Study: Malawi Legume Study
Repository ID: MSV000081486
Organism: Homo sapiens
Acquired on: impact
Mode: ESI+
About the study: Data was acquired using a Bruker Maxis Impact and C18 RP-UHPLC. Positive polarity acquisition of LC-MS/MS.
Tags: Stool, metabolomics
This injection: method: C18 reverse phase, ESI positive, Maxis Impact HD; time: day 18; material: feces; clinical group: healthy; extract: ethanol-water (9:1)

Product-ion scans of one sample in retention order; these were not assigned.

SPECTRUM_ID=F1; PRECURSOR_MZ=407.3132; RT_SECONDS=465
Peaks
[125.003,6]
[164.105,5]
[184.072,16]
[184.136,5]
[220.865,8]
[229.147,4]
[264.261,4]
[277.116,6]
[283.334,4]
[301.209,8]
[339.146,4]
[355.273,7]
[360.333,4]
[383.206,4]
[393.322,4]
[405.256,7]
[407.317,100]

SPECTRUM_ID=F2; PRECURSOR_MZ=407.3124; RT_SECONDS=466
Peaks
[81.069,6]
[83.084,5]
[97.068,9]
[99.082,6]
[111.078,5]
[141.164,6]
[184.072,6]
[209.056,7]
[216.095,5]
[220.114,8]
[269.098,6]
[270.285,6]
[319.299,6]
[324.319,7]
[338.307,6]
[360.324,8]
[363.196,7]
[386.226,7]
[399.338,7]
[405.196,10]
[405.328,6]
[407.313,100]

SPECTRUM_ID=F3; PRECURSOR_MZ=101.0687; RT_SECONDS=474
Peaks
[83.044,6]
[98.005,17]
[101.070,100]

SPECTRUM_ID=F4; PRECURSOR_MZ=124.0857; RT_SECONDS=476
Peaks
[116.974,2]
[124.086,100]

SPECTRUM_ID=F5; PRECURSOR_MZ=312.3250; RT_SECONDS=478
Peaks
[95.083,71]
[149.055,45]
[166.136,100]
[184.898,47]
[194.814,95]
[250.939,63]
[270.274,87]
[285.044,66]
[287.180,100]
[292.266,61]
[308.890,74]

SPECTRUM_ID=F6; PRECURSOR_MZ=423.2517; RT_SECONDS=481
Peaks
[82.948,27]
[85.028,88]
[85.101,32]
[97.098,39]
[142.982,34]
[172.997,38]
[185.010,46]
[203.019,34]
[236.991,35]
[293.118,28]
[299.219,28]
[335.217,35]
[359.204,51]
[363.123,32]
[377.214,50]
[378.235,46]
[379.296,29]
[395.225,100]
[400.231,48]
[421.211,75]
[421.280,30]
[421.410,34]

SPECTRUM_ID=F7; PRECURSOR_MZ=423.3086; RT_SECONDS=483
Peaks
[80.944,8]
[81.069,4]
[95.081,4]
[127.150,3]
[179.007,4]
[188.993,4]
[221.050,4]
[257.246,4]
[290.294,4]
[341.212,4]
[359.201,4]
[367.174,3]
[377.218,11]
[377.407,4]
[382.210,5]
[384.225,4]
[396.239,7]
[397.222,4]
[400.229,5]
[408.368,4]
[421.233,5]
[423.309,100]

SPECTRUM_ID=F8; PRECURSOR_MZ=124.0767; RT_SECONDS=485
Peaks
[83.061,100]
[93.070,37]
[115.962,41]
[116.978,54]

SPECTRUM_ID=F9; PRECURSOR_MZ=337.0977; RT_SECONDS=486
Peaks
[80.946,28]
[136.049,22]
[151.946,34]
[172.085,21]
[240.228,23]
[248.165,30]
[256.260,32]
[268.160,29]
[268.304,18]
[298.317,100]
[299.162,19]
[311.062,16]
[335.251,17]

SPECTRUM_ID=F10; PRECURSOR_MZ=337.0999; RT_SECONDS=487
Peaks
[100.074,2]
[140.070,2]
[161.062,3]
[209.071,2]
[236.179,3]
[298.170,3]
[298.310,50]
[299.315,7]
[306.865,2]
[306.911,2]
[320.340,2]
[321.211,3]
[331.173,2]
[337.104,100]

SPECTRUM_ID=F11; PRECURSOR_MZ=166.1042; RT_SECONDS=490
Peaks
[108.087,10]
[123.097,8]
[124.086,100]
[125.086,27]
[148.045,6]
[149.075,6]

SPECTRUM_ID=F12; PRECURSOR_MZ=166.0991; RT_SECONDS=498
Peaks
[85.075,8]
[107.060,10]
[109.079,7]
[120.078,4]
[124.086,100]
[125.090,8]
[126.145,4]
[131.055,9]
[148.083,12]
[166.096,81]

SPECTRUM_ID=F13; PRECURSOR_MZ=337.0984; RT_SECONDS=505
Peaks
[95.080,67]
[128.956,58]
[132.982,67]
[138.032,91]
[160.911,73]
[170.014,61]
[181.159,70]
[184.890,55]
[187.231,61]
[188.072,88]
[207.166,76]
[210.187,85]
[269.958,100]
[278.105,58]
[304.311,48]
[318.973,58]
[321.317,76]
[335.189,67]

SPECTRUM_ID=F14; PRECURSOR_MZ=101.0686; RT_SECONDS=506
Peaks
[83.030,11]
[83.087,7]
[98.004,8]
[101.071,100]

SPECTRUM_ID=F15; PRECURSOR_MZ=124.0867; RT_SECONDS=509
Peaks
[83.060,1]
[124.087,100]

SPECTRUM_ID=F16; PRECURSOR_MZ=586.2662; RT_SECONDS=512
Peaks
[184.890,2]
[212.130,3]
[225.102,3]
[226.115,3]
[238.132,2]
[240.123,3]
[271.143,10]
[299.139,100]
[300.143,11]
[301.154,22]
[302.153,4]
[583.385,2]
[584.255,2]

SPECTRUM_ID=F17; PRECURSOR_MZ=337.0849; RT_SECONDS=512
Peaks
[85.103,51]
[95.085,41]
[98.065,59]
[109.085,78]
[137.133,44]
[150.063,56]
[152.006,54]
[169.028,49]
[169.051,100]
[235.144,54]
[237.878,56]
[255.126,46]
[275.983,41]
[277.173,61]
[298.321,66]
[308.077,46]
[335.220,78]

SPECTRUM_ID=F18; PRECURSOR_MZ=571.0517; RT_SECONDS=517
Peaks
[77.059,6]
[116.082,7]
[126.016,8]
[132.988,8]
[169.016,6]
[179.114,6]
[213.074,7]
[231.945,6]
[244.159,7]
[262.176,7]
[282.278,10]
[300.290,8]
[302.196,9]
[337.103,7]
[361.818,7]
[402.802,7]
[445.022,8]
[549.858,8]
[550.534,7]
[568.564,19]
[569.525,11]
[571.059,100]

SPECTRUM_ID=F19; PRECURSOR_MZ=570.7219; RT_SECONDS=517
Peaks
[81.028,12]
[87.042,4]
[117.092,7]
[133.081,4]
[137.056,5]
[210.117,5]
[247.829,10]
[273.201,5]
[280.304,6]
[301.220,5]
[337.110,5]
[364.247,5]
[375.101,5]
[400.712,4]
[484.510,4]
[550.429,4]
[550.761,4]
[566.889,5]
[568.131,5]
[568.564,22]
[569.100,5]
[570.718,100]

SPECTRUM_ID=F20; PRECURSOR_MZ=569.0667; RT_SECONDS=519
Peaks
[81.025,61]
[90.974,67]
[135.083,63]
[175.131,52]
[244.165,54]
[248.166,89]
[271.148,54]
[282.284,98]
[282.690,61]
[283.282,100]
[287.178,61]
[300.294,80]
[304.101,54]
[311.301,67]
[312.324,76]
[314.281,54]
[342.777,100]
[362.923,65]
[429.287,65]
[505.320,52]
[566.385,61]
[566.561,63]

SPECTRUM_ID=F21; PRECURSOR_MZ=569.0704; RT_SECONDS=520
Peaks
[80.945,55]
[155.057,40]
[172.011,32]
[176.127,48]
[184.888,40]
[186.120,44]
[215.142,32]
[226.951,55]
[232.114,31]
[234.173,31]
[282.284,100]
[285.855,44]
[294.270,32]
[300.285,56]
[301.297,57]
[302.301,40]
[310.288,31]
[352.798,36]
[387.391,35]
[485.963,64]
[520.473,36]
[566.593,52]

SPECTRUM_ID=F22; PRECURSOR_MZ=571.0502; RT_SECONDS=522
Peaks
[81.030,22]
[87.046,29]
[132.967,23]
[149.100,23]
[157.085,27]
[184.868,22]
[184.892,20]
[186.138,19]
[190.898,34]
[215.149,30]
[244.843,23]
[293.199,19]
[300.284,40]
[325.157,21]
[446.723,20]
[474.788,23]
[487.307,30]
[499.914,24]
[526.782,24]
[561.723,25]
[568.568,100]
[569.313,35]

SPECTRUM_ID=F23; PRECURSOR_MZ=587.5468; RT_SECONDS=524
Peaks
[107.967,3]
[157.105,4]
[173.092,5]
[181.816,3]
[212.138,5]
[225.097,3]
[226.100,3]
[239.123,5]
[257.132,4]
[271.149,8]
[273.157,4]
[284.112,5]
[299.139,100]
[300.142,20]
[301.155,28]
[302.158,4]
[343.162,3]
[464.228,3]
[471.038,3]
[584.260,5]
[585.251,4]
[587.547,64]

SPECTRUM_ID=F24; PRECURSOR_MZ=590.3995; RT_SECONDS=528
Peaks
[81.031,5]
[117.089,6]
[173.110,3]
[215.142,6]
[264.273,9]
[267.180,7]
[284.797,4]
[299.137,4]
[300.146,3]
[301.152,10]
[302.158,6]
[310.307,3]
[313.194,3]
[517.408,3]
[574.116,3]
[576.565,8]
[587.548,72]
[588.388,9]
[588.426,4]
[588.492,5]
[588.552,53]
[590.401,100]

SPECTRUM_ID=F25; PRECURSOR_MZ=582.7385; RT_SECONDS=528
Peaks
[85.946,10]
[93.074,7]
[99.088,9]
[117.091,19]
[119.085,6]
[186.122,13]
[198.166,8]
[215.140,8]
[225.905,6]
[244.851,6]
[263.232,16]
[267.184,7]
[271.148,9]
[273.189,6]
[281.248,6]
[299.079,8]
[299.136,100]
[300.144,10]
[311.706,7]
[390.267,6]
[437.282,7]
[579.676,8]

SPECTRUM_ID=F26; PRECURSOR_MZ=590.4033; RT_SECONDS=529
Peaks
[81.030,6]
[175.130,4]
[215.141,4]
[233.166,4]
[236.241,5]
[244.164,3]
[264.272,13]
[273.190,4]
[282.281,5]
[299.138,10]
[300.145,4]
[301.152,10]
[310.312,4]
[549.609,3]
[576.575,13]
[587.258,3]
[587.550,100]
[587.735,3]
[588.381,8]
[588.554,54]
[588.888,3]
[590.403,93]

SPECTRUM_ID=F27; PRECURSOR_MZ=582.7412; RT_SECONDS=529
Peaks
[93.073,7]
[117.094,12]
[135.118,7]
[166.171,7]
[167.148,6]
[170.086,8]
[186.124,13]
[200.171,6]
[215.143,12]
[222.091,6]
[244.166,10]
[252.102,6]
[263.235,7]
[273.187,8]
[279.233,6]
[299.066,6]
[299.139,100]
[301.154,12]
[383.767,6]
[409.265,8]
[429.280,6]
[579.655,8]

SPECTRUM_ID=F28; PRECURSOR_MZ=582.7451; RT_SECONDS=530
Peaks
[80.947,23]
[101.063,10]
[117.088,17]
[159.076,8]
[175.129,12]
[186.121,14]
[190.901,10]
[209.043,9]
[233.172,18]
[240.135,10]
[244.159,24]
[257.132,11]
[291.221,14]
[299.137,100]
[300.140,18]
[301.160,16]
[321.199,9]
[343.237,12]
[360.240,9]
[487.833,9]
[500.383,10]
[580.460,16]

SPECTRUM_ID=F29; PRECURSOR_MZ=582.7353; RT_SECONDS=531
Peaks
[81.032,13]
[110.104,5]
[117.090,18]
[175.132,10]
[186.125,13]
[212.128,12]
[224.100,7]
[239.116,7]
[240.124,7]
[246.180,6]
[257.124,6]
[267.171,9]
[280.271,6]
[299.138,100]
[300.141,12]
[351.135,6]
[380.249,6]
[496.336,7]
[562.555,6]
[563.517,7]
[579.379,6]
[580.392,8]

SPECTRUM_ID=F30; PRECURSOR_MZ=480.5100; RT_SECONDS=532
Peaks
[75.024,5]
[104.104,4]
[111.077,4]
[184.886,3]
[190.884,4]
[200.197,6]
[228.228,6]
[242.928,4]
[256.259,14]
[266.297,4]
[284.302,8]
[297.123,3]
[317.174,3]
[343.222,3]
[410.762,5]
[437.046,4]
[441.040,4]
[447.128,3]
[461.255,3]
[466.450,14]
[478.399,4]
[480.510,100]

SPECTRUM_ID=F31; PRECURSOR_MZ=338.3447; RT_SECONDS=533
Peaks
[93.064,4]
[124.114,5]
[149.130,12]
[164.995,7]
[167.013,5]
[168.036,9]
[180.167,6]
[183.056,8]
[184.170,6]
[196.085,5]
[200.858,4]
[203.136,6]
[260.864,7]
[264.889,6]
[270.270,5]
[273.112,6]
[281.120,5]
[297.085,6]
[320.329,5]
[338.345,100]

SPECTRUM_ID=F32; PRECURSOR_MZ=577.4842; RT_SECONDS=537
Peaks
[175.111,8]
[184.887,9]
[188.077,12]
[226.874,8]
[236.236,12]
[264.267,9]
[264.302,9]
[265.270,20]
[269.127,7]
[279.244,11]
[282.277,12]
[295.218,9]
[324.282,12]
[325.297,11]
[345.237,8]
[392.288,9]
[507.058,8]
[545.395,8]
[574.509,19]
[575.425,22]
[575.465,13]
[577.476,100]

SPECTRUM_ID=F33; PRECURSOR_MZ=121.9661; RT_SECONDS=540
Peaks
[108.926,10]
[121.964,100]

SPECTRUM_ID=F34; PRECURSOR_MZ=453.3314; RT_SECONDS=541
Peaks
[121.098,13]
[175.150,14]
[183.169,12]
[186.986,16]
[187.038,100]
[188.040,28]
[198.144,12]
[205.047,15]
[216.922,23]
[236.978,17]
[252.881,12]
[270.310,16]
[284.818,63]
[285.814,13]
[312.131,15]
[318.154,12]
[349.120,12]
[371.062,12]
[386.786,12]
[407.949,16]
[436.412,27]
[437.411,14]

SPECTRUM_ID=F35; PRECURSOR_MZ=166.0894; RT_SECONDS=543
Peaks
[120.081,3]
[124.086,100]
[138.077,4]
[148.092,3]
[149.071,3]
[150.029,5]

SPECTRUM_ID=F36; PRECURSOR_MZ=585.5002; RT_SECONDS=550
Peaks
[177.160,13]
[191.899,12]
[225.102,18]
[272.152,12]
[284.816,18]
[285.223,34]
[285.244,30]
[299.141,100]
[300.141,27]
[301.156,23]
[339.288,24]
[470.842,12]
[543.162,12]
[549.400,12]
[549.486,60]
[550.487,29]
[551.502,25]
[553.371,18]
[567.507,26]
[582.374,22]
[582.866,53]
[583.380,22]

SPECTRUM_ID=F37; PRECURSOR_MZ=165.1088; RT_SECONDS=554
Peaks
[82.066,12]
[119.974,10]
[120.079,6]
[124.086,100]
[125.078,8]
[137.103,11]
[138.061,10]
[141.067,7]
[146.068,5]
[148.084,8]
[165.112,55]

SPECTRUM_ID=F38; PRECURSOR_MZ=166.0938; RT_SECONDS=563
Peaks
[107.060,7]
[124.087,100]
[125.092,6]
[126.090,6]
[149.087,9]
[150.100,3]
[166.097,82]

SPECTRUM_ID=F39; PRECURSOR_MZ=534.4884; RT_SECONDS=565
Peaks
[90.982,8]
[97.029,7]
[153.062,7]
[220.121,11]
[237.156,7]
[247.165,9]
[262.213,8]
[262.255,9]
[264.267,15]
[270.310,7]
[272.263,8]
[280.263,16]
[420.767,7]
[444.380,9]
[518.307,8]
[518.491,14]
[531.291,10]
[531.388,23]
[531.491,9]
[532.446,12]
[532.480,10]
[534.484,100]

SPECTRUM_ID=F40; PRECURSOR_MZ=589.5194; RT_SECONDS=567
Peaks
[135.119,9]
[217.100,9]
[220.203,11]
[225.101,9]
[239.115,8]
[264.267,17]
[265.252,11]
[266.259,11]
[299.142,17]
[300.146,10]
[301.150,10]
[305.211,9]
[311.291,24]
[331.273,10]
[366.338,9]
[379.164,9]
[570.538,12]
[587.311,8]
[587.363,18]
[587.509,95]
[587.544,100]
[589.525,80]

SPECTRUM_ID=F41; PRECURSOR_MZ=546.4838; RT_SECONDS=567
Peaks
[138.066,8]
[153.055,6]
[158.967,8]
[195.046,5]
[204.980,6]
[237.112,6]
[264.268,9]
[298.347,13]
[298.875,8]
[313.157,7]
[322.037,11]
[332.297,6]
[335.247,6]
[408.953,8]
[409.040,6]
[477.282,6]
[510.887,8]
[514.600,10]
[529.294,6]
[544.381,6]
[544.535,8]
[546.491,100]

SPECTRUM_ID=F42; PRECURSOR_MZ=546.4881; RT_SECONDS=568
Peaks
[153.053,6]
[185.038,5]
[266.283,5]
[280.913,5]
[281.059,8]
[287.167,8]
[298.343,11]
[433.248,6]
[543.394,5]
[544.497,5]
[544.932,5]
[546.491,100]

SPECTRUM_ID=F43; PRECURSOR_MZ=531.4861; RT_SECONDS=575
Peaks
[90.975,4]
[124.087,3]
[156.970,3]
[158.962,4]
[163.113,2]
[191.012,2]
[205.108,2]
[233.907,2]
[271.119,3]
[287.003,2]
[304.973,2]
[341.186,2]
[374.832,2]
[404.029,2]
[465.212,2]
[471.246,2]
[497.278,2]
[508.934,2]
[510.064,3]
[529.361,4]
[529.527,2]
[531.487,100]

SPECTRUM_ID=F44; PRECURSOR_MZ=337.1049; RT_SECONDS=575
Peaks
[125.097,2]
[152.005,2]
[187.171,3]
[193.082,2]
[200.951,2]
[211.094,5]
[277.150,2]
[279.154,2]
[280.056,2]
[321.325,2]
[335.186,4]
[337.105,100]

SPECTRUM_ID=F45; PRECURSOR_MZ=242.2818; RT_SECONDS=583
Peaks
[85.103,7]
[86.060,7]
[107.967,6]
[112.125,7]
[158.093,6]
[161.969,5]
[174.033,5]
[188.976,10]
[195.969,4]
[202.070,8]
[226.222,4]
[242.284,100]

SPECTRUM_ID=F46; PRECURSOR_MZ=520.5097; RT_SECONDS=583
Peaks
[101.059,7]
[109.064,6]
[135.116,5]
[158.959,5]
[253.274,5]
[256.259,8]
[264.267,100]
[265.233,10]
[265.272,30]
[267.105,5]
[282.284,11]
[283.279,12]
[298.342,6]
[323.150,5]
[462.343,6]
[473.299,5]
[478.100,5]
[502.506,9]
[506.526,12]
[517.292,6]
[517.371,12]
[518.468,9]

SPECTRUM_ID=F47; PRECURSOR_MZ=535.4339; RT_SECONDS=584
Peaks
[95.086,2]
[135.114,2]
[236.244,5]
[252.266,13]
[264.269,100]
[265.272,15]
[282.280,16]
[502.499,10]
[520.506,50]
[521.516,6]
[535.426,10]

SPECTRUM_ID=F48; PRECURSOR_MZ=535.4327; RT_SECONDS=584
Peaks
[236.239,2]
[252.269,9]
[264.268,100]
[265.272,14]
[282.279,15]
[490.494,2]
[502.498,5]
[520.508,48]
[521.512,8]
[535.440,4]

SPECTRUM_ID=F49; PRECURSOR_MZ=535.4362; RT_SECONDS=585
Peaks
[236.239,3]
[252.268,8]
[264.268,100]
[265.272,11]
[282.280,14]
[283.284,2]
[502.501,4]
[520.509,45]
[521.514,8]

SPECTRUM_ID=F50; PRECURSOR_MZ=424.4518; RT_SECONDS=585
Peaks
[85.100,4]
[106.965,4]
[127.149,5]
[153.014,4]
[154.998,5]
[163.074,5]
[179.063,5]
[183.064,5]
[228.234,5]
[229.235,3]
[237.114,5]
[256.265,12]
[257.213,6]
[257.267,6]
[265.144,4]
[295.155,5]
[313.327,4]
[319.189,4]
[337.193,5]
[408.347,4]
[422.375,12]
[424.452,100]

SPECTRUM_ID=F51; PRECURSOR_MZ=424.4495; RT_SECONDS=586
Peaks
[85.029,2]
[86.062,2]
[89.058,3]
[123.039,2]
[133.086,3]
[146.909,2]
[159.068,2]
[163.071,2]
[196.071,2]
[208.913,3]
[222.123,2]
[228.231,3]
[275.159,2]
[286.797,2]
[293.128,2]
[322.153,2]
[339.133,2]
[359.175,2]
[379.194,2]
[422.219,3]
[422.802,2]
[424.452,100]

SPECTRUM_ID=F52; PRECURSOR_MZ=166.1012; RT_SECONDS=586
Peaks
[81.039,4]
[100.942,6]
[107.058,5]
[124.065,3]
[124.087,62]
[125.085,12]
[126.091,3]
[148.088,7]
[149.091,8]
[158.842,3]
[166.097,100]

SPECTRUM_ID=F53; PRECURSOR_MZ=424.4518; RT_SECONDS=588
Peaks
[85.029,3]
[90.979,4]
[125.080,3]
[157.035,4]
[159.074,3]
[161.987,3]
[173.175,5]
[200.203,3]
[205.196,4]
[232.139,4]
[235.126,4]
[256.264,5]
[259.239,4]
[277.171,3]
[282.282,3]
[283.193,4]
[295.152,4]
[359.973,3]
[408.391,5]
[422.379,4]
[422.434,6]
[424.456,100]

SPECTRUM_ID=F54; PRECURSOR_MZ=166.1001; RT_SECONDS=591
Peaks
[83.057,6]
[84.043,5]
[84.083,3]
[104.123,5]
[107.059,7]
[120.068,3]
[124.087,100]
[125.071,12]
[125.097,5]
[136.963,4]
[148.070,6]
[148.087,7]

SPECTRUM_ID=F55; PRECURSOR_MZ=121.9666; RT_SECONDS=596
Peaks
[107.059,10]
[121.965,100]

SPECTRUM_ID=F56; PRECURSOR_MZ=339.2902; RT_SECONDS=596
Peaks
[83.088,4]
[87.081,5]
[98.098,4]
[109.099,4]
[113.001,4]
[123.043,4]
[205.042,4]
[235.101,4]
[246.107,4]
[269.068,5]
[325.208,7]
[337.041,5]
[337.103,100]
[337.154,5]
[337.225,3]
[337.317,3]
[339.291,13]

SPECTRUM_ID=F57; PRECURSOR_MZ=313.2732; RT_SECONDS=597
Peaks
[80.023,7]
[83.087,11]
[103.075,6]
[124.086,7]
[125.098,10]
[173.156,7]
[197.078,7]
[200.998,6]
[238.120,12]
[239.078,6]
[254.086,8]
[254.141,6]
[254.947,6]
[270.288,20]
[272.149,9]
[295.216,6]
[311.138,9]
[311.162,8]
[311.199,5]
[313.272,100]

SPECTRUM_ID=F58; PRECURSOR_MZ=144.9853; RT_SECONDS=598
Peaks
[121.965,100]
[123.963,5]
[131.961,11]

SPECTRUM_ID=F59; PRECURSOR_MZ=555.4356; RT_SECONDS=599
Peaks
[168.033,6]
[185.133,5]
[206.134,9]
[226.945,7]
[242.011,8]
[273.177,23]
[327.227,69]
[328.229,8]
[419.991,11]
[472.730,9]
[489.242,9]
[534.464,6]
[535.532,6]
[541.538,9]
[551.630,10]
[552.643,55]
[553.278,7]
[553.330,14]
[553.540,11]
[553.594,6]
[553.840,7]
[555.435,100]

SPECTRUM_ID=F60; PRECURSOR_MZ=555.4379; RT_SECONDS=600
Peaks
[148.006,5]
[209.118,6]
[216.915,6]
[227.957,5]
[269.268,7]
[273.179,52]
[283.206,5]
[295.277,5]
[299.199,6]
[311.248,6]
[327.227,32]
[328.109,7]
[328.229,11]
[354.202,7]
[448.962,5]
[478.206,5]
[533.297,7]
[552.631,36]
[553.355,19]
[553.635,9]
[553.838,8]
[555.434,100]
